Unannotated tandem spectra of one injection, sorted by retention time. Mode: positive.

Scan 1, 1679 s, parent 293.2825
mass,Relative
95.0850,9
97.0642,5
97.1006,10
107.0852,5
109.1008,14
111.0800,3
111.1163,8
121.1008,8
123.1165,14
125.0957,8
125.1320,2
135.1165,6
137.1323,7
139.1113,5
149.1321,9
151.1478,5
153.1268,3
163.1477,4
165.1635,3
167.1427,11
177.1634,4
181.1584,3
191.1790,9
195.1739,2
205.1946,2
209.1897,3
275.2726,15
293.2823,100

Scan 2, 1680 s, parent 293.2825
mass,Relative
81.0958,3
85.1095,4
97.1201,9
107.1406,2
109.1168,12
111.1313,6
121.1108,5
123.1300,14
125.0700,8
135.1117,4
137.1127,9
139.1445,6
149.1414,10
153.1150,5
163.1884,4
165.1492,7
167.1338,30
177.1695,9
179.2002,6
181.1997,4
191.2105,30
195.1111,3
209.1583,5
223.2455,2
235.2454,6
249.3025,4
275.2607,100
276.2156,3

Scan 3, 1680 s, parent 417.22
mass,Relative
95.0849,1
97.1005,1
109.1010,3
111.1161,1
123.1166,3
137.1323,1
149.0595,2
151.1478,1
251.0463,4
263.0461,19
305.0930,50
305.1285,10
307.1085,9
316.2314,1
319.1085,15
361.1568,100
363.1710,7
375.1714,4
399.3242,1
417.2179,38

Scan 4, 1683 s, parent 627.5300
mass,Relative
171.2128,2
203.1440,4
255.1894,2
267.1634,2
269.3033,6
271.2940,2
309.2412,1
339.3084,12
341.3083,100
342.1864,2
343.3141,3
345.3538,1
395.4181,4
507.5289,1
515.4259,1
516.3462,3
539.4053,1
553.3106,2
567.4934,2
569.5675,2
570.5034,1
571.4505,1
592.4576,1
609.4314,10
610.3410,34
611.2787,1

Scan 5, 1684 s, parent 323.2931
mass,Relative
95.0850,48
97.1006,28
109.1008,80
111.1164,23
113.0593,98
123.0801,37
123.1165,85
127.0750,34
137.0958,35
137.1322,73
141.0906,24
151.1114,29
151.1477,57
155.1063,40
165.1269,26
165.1633,28
169.1222,15
179.1427,27
179.1788,19
183.1374,17
193.1582,19
193.1948,19
197.1529,19
207.1741,16
221.1894,14
277.2881,27
305.2831,44
323.2922,100

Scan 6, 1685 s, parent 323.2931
mass,Relative
95.0960,4
109.1118,6
111.1167,5
123.0922,8
125.0689,3
127.1685,3
137.1070,11
141.1015,5
151.1202,9
155.1127,7
165.1555,11
169.1127,12
179.1591,10
183.1483,13
193.1900,10
197.1535,16
207.1847,10
211.1577,15
221.2227,8
225.1377,16
235.2112,3
239.1700,23
249.2133,14
253.1984,15
267.2394,13
277.2762,38
287.2791,12
305.2806,100

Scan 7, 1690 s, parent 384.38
mass,Relative
97.0930,1
217.1881,1
255.2036,1
282.3321,1
284.3508,2
296.3006,1
300.3082,3
324.3352,4
328.2531,4
329.2177,1
338.3851,2
339.3585,1
349.4006,2
354.3810,1
356.3520,7
366.3688,100
367.3291,13

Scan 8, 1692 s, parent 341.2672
mass,Relative
81.1096,13
95.0952,21
109.0985,17
111.1190,14
117.0581,7
123.0845,22
151.1806,6
155.0332,2
165.2012,7
177.1768,6
187.0876,5
207.2166,3
215.1865,2
227.2606,5
229.2072,19
243.1376,3
257.2966,9
267.2692,79
281.1704,14
284.2654,3
285.3474,81
295.2065,3
299.3700,27
305.3256,8
323.3305,100
324.3071,13

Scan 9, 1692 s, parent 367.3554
mass,Relative
95.0850,55
97.1008,46
99.0798,11
109.1008,100
111.1164,56
121.1005,18
123.1165,86
125.1322,25
127.1112,16
135.1166,11
137.1324,59
139.1111,8
141.1266,14
149.1322,24
151.1479,46
163.1479,16
165.1636,28
177.1635,13
179.1797,9
183.1745,10
191.1797,21
193.1947,11
205.1945,12
225.2207,9
307.2971,9
310.3090,9
322.3094,14
349.3480,21

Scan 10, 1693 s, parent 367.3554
mass,Relative
95.1220,5
97.0780,5
99.0730,3
109.0703,11
123.1245,17
125.1183,7
137.1087,9
151.1201,19
165.1646,13
179.2070,5
191.2256,6
193.2308,10
205.2328,4
207.2250,10
219.2725,3
225.2408,5
233.2133,6
247.2839,3
265.2424,3
283.2882,4
297.2775,3
307.2672,8
309.3432,3
311.2232,6
323.3930,5
331.3441,23
339.3488,3
349.3575,100

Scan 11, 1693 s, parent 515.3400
mass,Relative
109.1009,3
123.1156,2
152.8095,1
199.9377,1
285.7610,1
334.2368,1
335.1689,1
347.1398,2
347.2939,2
385.1882,2
403.2023,12
403.3025,4
441.2538,28
459.2651,100
471.2834,3
472.2863,4
497.3196,6

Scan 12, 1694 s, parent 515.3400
mass,Relative
123.1186,1
291.2442,1
309.2627,1
352.3265,1
389.2786,2
402.3518,4
403.2985,9
427.4591,1
441.3108,21
443.2976,2
452.4784,1
455.3159,1
457.5171,1
459.2876,100
460.0184,3
469.3995,2
470.4120,1
471.4576,5
472.3645,2
479.5342,1
480.4191,2
483.5193,1
496.4279,4
497.3844,32
498.2832,8

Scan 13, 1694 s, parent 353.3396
mass,Relative
93.0696,9
95.0850,63
97.0643,7
97.1007,45
107.0852,17
109.1008,100
111.1164,41
121.1009,33
123.1166,86
125.0957,8
125.1319,9
127.1113,9
135.1164,25
137.1321,31
139.1115,6
149.0594,9
149.1320,32
151.1477,39
153.1274,6
163.1478,15
165.1635,17
177.1641,8
179.1794,7
191.1790,17
205.1952,6
239.2362,9
293.2860,6
335.2928,25

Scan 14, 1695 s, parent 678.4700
mass,Relative
95.0484,1
95.0850,4
99.0437,1
109.1010,2
111.0439,1
124.1508,1
131.0694,1
133.0856,12
155.0699,2
171.1369,2
177.1117,3
183.1725,2
184.0730,38
199.0957,2
199.1691,3
227.2001,100
243.1221,2
255.2305,5
287.1454,2
291.2295,2
311.2949,3
312.2974,2
331.1734,2
351.3150,1

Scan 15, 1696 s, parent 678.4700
mass,Relative
184.0793,6
199.1994,2
227.1738,55
228.2238,4
255.1940,2
256.2645,1
283.3069,1
309.3453,1
311.3505,2
312.3055,1
350.4176,4
351.3539,3
490.1255,1
560.5624,1
566.5229,2
570.1844,2
615.3671,2
618.6255,2
620.4438,6
633.6042,1
642.7191,1
643.5394,2
648.5522,6
660.5842,12
661.4753,23
662.1307,7
670.0905,100
670.9451,2

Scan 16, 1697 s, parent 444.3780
mass,Relative
97.9021,17
131.9306,15
135.0522,17
151.1476,17
223.1338,18
225.9295,13
296.3323,30
296.7524,14
300.0042,16
300.3246,85
311.2933,100
388.2075,33
426.4322,36
427.3372,34

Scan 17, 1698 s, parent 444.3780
mass,Relative
151.1971,4
165.1458,5
206.0494,4
223.1196,16
224.1391,6
237.2966,6
255.2335,4
257.2454,3
285.2043,4
301.2974,5
307.0195,6
317.2985,5
318.3233,18
356.4275,12
370.3322,7
371.3238,12
381.4417,12
384.3261,7
386.3368,17
387.3571,10
388.3105,27
399.4312,7
400.4458,3
408.3827,10
409.4155,7
426.4041,100
427.3472,83
429.2485,3

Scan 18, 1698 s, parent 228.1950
mass,Relative
93.0695,7
95.0851,53
97.0644,5
97.1008,19
105.0696,4
107.0854,5
109.1009,53
111.0801,7
111.1166,5
115.0753,4
119.0853,12
121.1009,4
123.0801,6
123.1166,8
129.0906,4
133.1010,18
135.1165,6
137.0960,11
147.1166,12
149.1323,9
151.1112,6
151.1479,15
165.1638,4
175.1478,100
193.1584,62
210.1850,63
211.1691,29
228.1950,57

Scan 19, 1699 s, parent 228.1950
mass,Relative
95.0897,2
111.1520,2
113.1059,1
115.0495,2
129.1171,2
135.1187,1
147.1565,1
151.1964,2
175.1567,35
193.1440,88
210.1691,14
211.1696,100

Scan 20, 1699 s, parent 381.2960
mass,Relative
95.0897,6
97.1343,4
109.1135,8
111.0903,7
137.1684,12
151.1116,12
153.1639,4
163.2034,3
165.1398,6
177.2178,6
179.2252,5
191.1478,5
195.2447,4
207.2215,4
209.1133,3
235.2906,5
251.2255,4
265.2283,3
279.2853,5
297.3195,3
307.3589,6
321.2821,7
325.2628,43
335.4073,22
345.3383,20
353.3813,6
362.3996,4
363.3348,100

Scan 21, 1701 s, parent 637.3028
mass,Relative
336.8533,3
353.2380,2
393.0616,7
469.2167,2
502.7431,1
525.2484,3
577.5253,1
581.2590,100
582.2465,3
584.9926,1
619.5486,4
620.5069,1
628.9659,34

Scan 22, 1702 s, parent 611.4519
mass,Relative
123.0415,9
126.9430,3
133.0857,6
154.9730,3
180.8997,4
181.0836,6
221.0831,6
227.1996,6
247.0363,4
306.1820,9
307.1862,16
308.1902,7
311.2938,56
312.2974,100
355.0697,13
356.0687,15
376.3088,11
399.1752,4
509.3462,4
510.3690,6
527.3660,16
591.4318,3
592.2411,4
593.4085,10
594.4238,12

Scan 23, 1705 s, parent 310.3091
mass,Relative
81.0910,2
83.1115,2
109.1255,2
114.1056,2
123.1283,2
125.1491,2
135.0855,3
137.1719,2
142.1134,3
163.1578,3
165.1961,2
167.1553,1
170.1584,3
198.2000,4
205.2574,2
212.1752,6
219.2679,2
226.2600,6
240.2567,5
254.2729,4
275.2799,61
293.3065,100

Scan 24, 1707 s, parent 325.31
mass,Relative
95.0851,15
97.1008,15
99.0800,4
107.0851,4
109.1009,24
111.1165,16
121.1008,8
123.1165,22
125.0957,7
125.1321,6
127.1113,4
129.0908,4
135.0804,7
135.1169,6
137.1323,11
139.1117,7
149.1322,13
151.1479,9
161.0964,4
163.1480,10
165.1629,6
177.1633,4
191.1797,7
205.1968,4
249.2571,5
289.2885,10
307.2987,18
325.3062,100

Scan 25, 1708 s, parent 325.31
mass,Relative
83.0874,3
109.1095,5
111.0975,8
123.0789,7
135.1739,3
149.1104,6
151.1261,4
163.1769,4
165.1210,4
167.1637,4
179.1799,4
185.1675,6
191.1832,8
199.2371,6
205.1934,3
209.0662,4
213.2316,9
227.2691,7
241.2719,10
249.3137,4
255.2304,9
267.2336,3
269.1804,11
279.2526,5
283.2046,12
289.2625,26
307.2760,100
308.2344,3

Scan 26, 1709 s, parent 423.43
mass,Relative
127.1403,2
139.1613,2
140.0944,65
141.0100,1
149.1167,2
151.1953,3
225.2500,2
237.2569,1
249.2482,2
253.3115,2
301.1985,3
307.3507,1
311.1640,2
319.2197,3
321.3632,2
323.2987,2
335.3156,2
349.3866,8
350.3494,3
363.3199,6
365.3175,4
367.2339,8
377.3671,21
382.2158,4
387.3981,8
395.4330,1
405.3896,100
406.4914,10

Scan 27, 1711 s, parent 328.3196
mass,Relative
95.0850,10
97.1008,5
101.8721,1
109.1009,7
111.1167,2
123.1167,4
137.1324,2
141.8324,1
147.8701,1
156.1742,1
209.0761,1
223.8049,1
267.2675,6
298.3104,4
300.3239,2
302.8170,1
310.3098,27
311.2937,79
323.8518,1
328.3206,100

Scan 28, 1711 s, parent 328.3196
mass,Relative
293.2547,1
310.3691,19
311.3451,100

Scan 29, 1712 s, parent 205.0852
mass,Relative
109.1458,9
121.1450,13
135.1264,24
145.1897,2
149.0176,100
163.1467,5
175.1727,1
181.8552,2
187.2095,10
188.2100,3

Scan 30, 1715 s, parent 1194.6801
mass,Relative
341.1158,11
511.2245,15
750.5397,9
802.4089,11
821.7168,16
877.4637,48
894.3864,15
909.3802,10
911.8920,23
931.5999,20
935.5909,13
965.7463,10
1023.9758,24
1043.3888,18
1089.4597,14
1107.8257,33
1121.8779,10
1131.4385,11
1134.8875,11
1136.5521,12
1145.5374,10
1151.1323,15
1158.8989,29
1159.8062,11
1163.0793,27
1176.8784,43
1177.7183,100
1179.7181,19

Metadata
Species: Homo sapiens
Acquired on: LTQ Orbitrap Velos
Study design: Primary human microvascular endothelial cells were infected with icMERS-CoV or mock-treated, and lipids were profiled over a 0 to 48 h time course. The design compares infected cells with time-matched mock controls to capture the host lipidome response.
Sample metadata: treatment: icMERS-CoV infection; extract: MPLEx chloroform phase (lipids); method: lipidomics, positive mode, HSS T3 column, LTQ Orbitrap Velos; time: 0 h; material: primary human microvascular endothelial cells
Project: Primary human microvascular endothelial cells lipidome response to an icMERS (GNPS)
Tags: omics, lipidomics, MERS-CoV
